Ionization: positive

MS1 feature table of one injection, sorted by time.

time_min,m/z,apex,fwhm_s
15.80,685.599,2.1e1,3
15.80,243.882,2.0e1,10
15.80,466.415,2.0e1,5
15.80,395.210,7.5e1,4
15.80,660.622,6.8e1,14
15.80,662.639,6.6e1,6
15.80,565.534,5.9e1,14
15.80,519.459,2.1e1,6
15.80,421.326,1.7e1,5
15.80,715.647,1.6e1,4
15.81,624.616,7.6e1,10
15.81,682.608,3.2e1,8
15.82,143.955,6.8e1,9
15.82,140.988,4.4e1,4
15.83,609.594,5.2e1,6
15.83,572.503,4.6e1,6
15.83,113.010,3.9e1,4
15.83,518.456,3.4e1,23
15.83,529.350,3.2e1,6
15.83,687.629,2.6e1,8
15.83,698.639,2.4e1,3
15.83,516.449,2.1e1,4
15.83,265.958,1.9e1,9
15.83,476.420,1.5e1,5
15.84,540.527,7.7e1,3
15.84,484.465,4.5e1,10
15.84,603.554,4.4e1,20
15.84,513.513,2.1e1,5
15.85,510.484,7.3e1,19
15.85,496.472,5.8e1,13
15.85,572.510,5.5e1,4
15.85,546.488,5.1e1,8
15.85,637.533,1.6e1,4
15.85,529.539,1.5e1,4
15.86,672.630,4.8e1,8
15.86,553.529,4.7e1,6
15.86,617.567,4.7e1,6
15.86,506.456,4.5e1,3
15.86,647.605,4.1e1,7
15.86,587.512,3.6e1,9
15.86,765.444,2.7e1,8
15.86,705.689,2.5e1,8
15.86,744.712,2.1e1,5
15.86,574.519,7.1e1,19
15.86,551.517,5.3e1,6
15.86,666.648,4.8e1,6
15.86,541.539,4.5e1,10
15.86,456.438,1.9e1,12
15.86,487.361,1.6e1,2
15.87,534.488,7.3e1,22
15.87,143.957,6.2e1,13
15.87,573.500,3.2e1,4
15.87,485.475,1.5e1,9
15.88,644.604,6.7e1,2
15.88,633.606,4.4e1,7
15.88,595.587,4.0e1,3
15.88,625.616,3.2e1,6
15.89,582.577,8.2e1,12
15.89,567.550,7.6e1,11
15.89,508.469,5.9e1,10
15.89,563.522,5.0e1,5
15.89,609.604,4.5e1,3
15.89,141.978,4.1e1,6
15.89,706.696,4.1e1,12
15.89,700.650,3.1e1,8
15.89,186.978,3.0e1,5
15.89,553.376,2.4e1,4
15.89,101.506,1.7e1,7
15.90,610.601,7.2e1,4
15.90,570.572,4.4e1,8
15.90,523.485,3.5e1,8
15.90,724.666,2.3e1,7
15.90,495.460,2.1e1,7
15.90,115.963,1.8e1,4
15.91,678.665,6.0e1,5
15.91,484.474,4.0e1,9
15.91,514.521,3.4e1,11
15.91,547.492,2.8e1,3
15.91,703.673,2.7e1,8
15.91,480.374,1.5e1,4
15.91,596.599,8.2e1,8
15.91,526.522,7.1e1,6
15.91,630.574,6.7e1,7
15.91,539.519,5.3e1,17
15.91,672.620,5.2e1,7
15.91,663.641,3.6e1,4
15.91,521.481,2.6e1,5
15.91,667.666,2.6e1,5
15.91,712.660,2.5e1,5
15.92,616.565,8.1e1,25
15.92,650.643,7.8e1,19
15.92,637.629,4.5e1,4
15.92,485.329,3.2e1,5
15.93,560.498,6.5e1,5
15.93,577.534,5.4e1,3
15.93,623.605,5.2e1,11
15.93,675.620,3.7e1,2
15.93,732.709,3.4e1,5
15.93,113.013,2.9e1,13
15.94,607.578,5.9e1,5
15.94,674.632,5.5e1,6
15.94,652.661,5.2e1,9
15.94,690.666,4.6e1,26
15.94,684.624,3.6e1,3
15.94,146.976,3.4e1,4
15.94,182.961,3.3e1,8
15.94,112.516,3.0e1,3
15.94,480.443,3.0e1,5
15.94,430.903,2.4e1,4
15.95,662.644,7.3e1,8
15.95,553.544,5.9e1,5
15.95,498.489,4.8e1,15
15.95,692.683,4.6e1,9
15.95,532.471,4.5e1,7
15.95,765.468,2.5e1,5
15.95,468.440,2.3e1,3
15.95,758.730,1.8e1,5
15.96,508.476,5.9e1,8
15.96,441.311,4.7e1,13
15.96,506.454,3.8e1,12
15.97,546.494,5.1e1,4
15.97,539.534,4.2e1,5
15.97,532.456,3.7e1,5
15.97,601.544,3.2e1,5
15.97,728.695,2.5e1,3
15.97,436.369,2.3e1,4
15.97,495.451,2.3e1,4
15.97,726.653,2.2e1,2
15.97,644.593,6.9e1,11
15.97,512.506,5.8e1,5
15.97,704.681,4.4e1,13
15.97,484.468,3.6e1,8
15.97,626.631,3.1e1,4
15.97,544.471,3.0e1,4
15.97,102.083,2.0e1,4
15.98,579.549,7.5e1,24
15.98,666.671,5.8e1,5
15.98,551.515,5.3e1,7
15.98,555.545,4.6e1,8
15.98,657.598,3.3e1,16
15.99,605.567,6.1e1,11
15.99,558.487,3.9e1,9
15.99,509.480,3.4e1,6
15.99,626.542,3.2e1,9
15.99,626.645,3.0e1,5
16.00,631.575,4.5e1,6
16.00,663.652,4.4e1,6
16.00,684.631,3.4e1,7
16.00,682.636,3.4e1,5
16.00,673.643,2.8e1,5
16.00,470.461,2.3e1,11
16.01,581.571,5.9e1,10
16.01,595.587,5.2e1,5
16.01,589.537,4.1e1,10
16.01,706.709,3.5e1,5
16.01,679.664,3.2e1,5
16.01,709.667,1.9e1,4
16.02,536.510,8.0e1,4
16.02,651.637,5.2e1,4
16.02,603.546,4.0e1,4
16.02,629.557,3.9e1,5
16.02,675.657,3.6e1,4
16.02,535.482,3.4e1,6
16.02,542.555,3.4e1,4
16.02,677.669,3.3e1,3
16.02,499.489,1.8e1,3
16.02,669.584,1.5e1,4
16.02,646.609,8.0e1,8
16.02,522.490,7.6e1,32
16.02,565.532,5.5e1,8
16.02,633.604,4.7e1,7
16.02,563.525,4.5e1,3
16.02,714.667,3.7e1,7
16.02,549.511,3.7e1,6
16.02,587.512,3.0e1,5
16.02,696.640,2.8e1,5
16.03,610.615,7.8e1,8
16.03,520.471,6.0e1,14
16.03,658.618,5.6e1,8
16.03,688.651,4.9e1,4
16.03,569.567,4.8e1,5
16.03,633.593,4.8e1,9
16.03,413.261,4.3e1,4
16.03,228.188,2.2e1,4
16.04,510.487,6.9e1,7
16.04,614.537,6.2e1,5
16.04,621.598,6.0e1,12
16.04,494.453,4.4e1,3
16.04,482.460,4.3e1,10
16.04,575.512,4.1e1,6
16.04,716.690,3.2e1,9
16.04,182.964,2.7e1,4
16.04,103.956,2.6e1,7
16.04,490.427,1.4e1,6
16.05,650.629,8.0e1,3
16.05,139.985,6.0e1,11
16.05,595.577,5.9e1,5
16.05,642.578,5.4e1,17
16.05,143.958,4.4e1,6
16.05,698.635,2.7e1,3
16.06,588.530,8.3e1,9
16.06,619.584,8.2e1,14
16.06,623.607,5.2e1,2
16.06,397.278,3.8e1,6
16.06,677.651,3.6e1,4
16.06,657.586,2.9e1,4
16.06,498.887,2.0e1,4
16.06,740.679,1.7e1,5
16.06,100.007,1.5e1,6
16.07,222.141,7.4e1,4
16.07,630.584,7.2e1,6
16.07,558.486,3.6e1,7
16.07,675.644,3.3e1,5
16.07,561.504,3.3e1,14
16.08,586.513,5.0e1,13
16.08,484.482,3.5e1,3
16.08,362.915,2.7e1,6
16.08,143.067,2.7e1,6
16.08,671.622,2.6e1,5
16.08,492.432,2.0e1,8
16.08,634.870,2.0e1,7
16.08,454.438,1.8e1,5
16.08,546.488,5.5e1,9
16.08,539.524,4.3e1,8
16.08,637.636,4.2e1,10
16.08,665.656,3.4e1,6
16.08,705.687,2.4e1,3
16.08,732.727,2.2e1,4
16.09,593.567,7.0e1,17
16.09,674.640,6.0e1,14
16.09,508.469,6.0e1,6
16.09,614.548,5.7e1,6
16.09,609.591,5.3e1,7
16.09,539.512,4.3e1,7
16.09,518.446,2.6e1,4
16.09,507.447,1.9e1,5
16.09,223.978,1.7e1,4
16.10,588.538,8.0e1,5
16.10,630.576,7.6e1,28
16.10,596.595,7.6e1,7
16.10,560.504,6.2e1,14
16.10,512.499,5.9e1,8
16.10,647.604,5.3e1,8
16.10,692.669,5.3e1,8
16.10,702.670,4.6e1,17
16.10,649.624,4.5e1,5
16.10,532.468,4.1e1,5
16.10,661.621,3.9e1,6
16.10,383.296,2.9e1,4
16.10,186.974,2.2e1,14
16.11,686.641,5.1e1,7
16.11,628.555,5.0e1,8
16.11,146.976,3.5e1,5
16.11,611.613,3.3e1,10
16.11,182.958,2.8e1,9
16.11,671.602,2.6e1,6
16.12,676.647,6.3e1,8
16.12,589.532,3.8e1,4
16.12,700.638,3.2e1,4
16.13,567.546,6.3e1,6
16.13,623.608,4.6e1,3
16.13,504.431,2.3e1,7
16.13,557.574,1.8e1,7
16.13,557.462,1.8e1,4
16.13,660.630,6.3e1,4
16.13,535.486,3.2e1,6
16.13,685.631,2.8e1,16
16.13,500.500,2.3e1,8
16.14,498.492,4.5e1,15
16.14,525.505,4.3e1,26
16.14,492.442,3.2e1,8
16.14,615.555,3.1e1,5
16.14,693.683,2.8e1,5
16.14,519.450,2.3e1,5
16.14,521.481,2.2e1,3
16.15,522.484,6.3e1,5
16.15,591.554,6.1e1,14
16.15,508.478,4.9e1,4
16.15,430.904,4.3e1,10
16.15,699.630,2.5e1,5
16.15,681.694,1.7e1,5
16.16,624.609,7.0e1,4
16.16,540.536,6.7e1,6
16.16,542.545,4.2e1,9
16.16,145.953,1.8e1,4
16.17,567.557,6.1e1,7
16.17,496.471,5.9e1,10
16.17,512.508,4.9e1,8
16.17,563.516,4.8e1,7
16.17,680.681,4.3e1,5
16.17,651.642,4.2e1,3
16.17,766.685,1.9e1,3
16.17,487.350,1.6e1,4
16.18,692.685,5.7e1,13
16.18,551.514,4.8e1,10
16.18,633.606,4.2e1,4
16.18,143.957,3.8e1,9
16.18,547.482,2.8e1,4
16.19,656.590,5.1e1,10
16.19,612.517,3.1e1,4
16.19,136.017,1.4e1,4
16.19,338.330,6.3e1,16
16.19,600.527,5.4e1,4
16.19,686.637,3.8e1,5
16.19,601.521,3.1e1,6
16.19,103.956,2.4e1,13
16.20,310.299,7.7e1,4
16.20,579.554,7.2e1,13
16.20,662.641,7.0e1,8
16.20,290.202,6.8e1,4
16.20,688.652,6.0e1,32
16.20,678.664,5.9e1,19
16.20,619.577,5.9e1,13
16.20,628.568,4.9e1,8
16.20,549.505,3.8e1,5
16.20,732.716,3.4e1,6
16.20,702.853,2.0e1,6
16.20,313.226,1.7e1,7
16.21,672.624,6.4e1,14
16.21,614.539,5.3e1,9
16.21,690.666,5.3e1,11
16.21,498.485,4.3e1,4
16.21,250.172,3.9e1,3
16.21,634.869,2.4e1,8
16.21,513.511,2.4e1,4
16.21,470.460,2.0e1,7
16.22,362.921,4.1e1,9
16.22,700.655,3.9e1,5
16.22,684.620,3.8e1,3
16.22,665.647,3.4e1,4
16.22,629.550,3.3e1,7
16.22,720.715,3.0e1,4
16.22,492.446,2.3e1,5
16.22,527.529,2.3e1,6
16.22,458.461,1.6e1,4
16.23,548.501,6.9e1,11
16.23,704.684,4.1e1,4
16.23,706.705,3.1e1,9
16.23,694.691,3.0e1,5
16.23,758.718,1.6e1,4
16.24,595.570,6.7e1,6
16.24,607.580,6.2e1,5
16.24,643.569,3.5e1,4
16.24,712.648,2.7e1,11
16.24,627.535,2.5e1,4
16.24,341.252,2.3e1,5
16.24,529.399,1.9e1,5
16.24,144.979,7.6e1,56
16.24,666.673,5.5e1,6
16.24,603.546,5.3e1,13
16.24,561.498,3.7e1,6
16.24,498.885,2.4e1,4
16.24,497.476,1.8e1,3
16.24,487.355,1.6e1,4
16.25,406.314,7.5e1,5
16.25,650.640,7.5e1,7
16.25,534.484,6.2e1,6
16.25,581.570,5.8e1,9
16.25,413.268,4.2e1,14
16.25,671.610,2.8e1,7
16.25,722.681,2.7e1,6
16.26,577.530,5.8e1,14
16.26,537.511,4.5e1,8
16.26,569.573,4.4e1,20
16.26,617.554,4.2e1,3
16.26,726.660,2.7e1,5
16.26,143.066,2.6e1,15
16.26,530.453,2.1e1,5
16.26,472.482,2.0e1,9
16.26,399.299,1.9e1,3
16.26,145.951,1.8e1,6
16.27,674.639,5.8e1,7
16.27,560.498,5.7e1,3
16.27,523.494,3.7e1,3
16.27,559.486,3.4e1,11
16.27,547.480,3.0e1,3
16.27,143.063,2.4e1,4
16.27,683.601,2.4e1,3
16.28,624.623,7.3e1,27
16.28,593.560,6.6e1,12
16.28,628.573,4.8e1,7
16.28,670.599,4.3e1,5
16.28,575.525,4.3e1,16
16.28,589.531,4.3e1,5
16.28,700.644,3.6e1,8
16.28,478.433,2.6e1,7
16.28,407.321,2.3e1,4
16.28,746.719,2.2e1,12
16.29,567.546,5.9e1,7
16.29,635.613,5.9e1,25
16.29,508.475,5.7e1,16
16.29,637.628,5.0e1,11
16.29,627.555,4.2e1,5
16.29,645.585,4.0e1,8
16.29,720.728,3.1e1,5
16.30,658.602,5.3e1,3
16.30,532.468,3.4e1,3
16.30,515.848,1.6e1,3
16.30,540.534,7.3e1,5
16.30,553.533,5.7e1,6
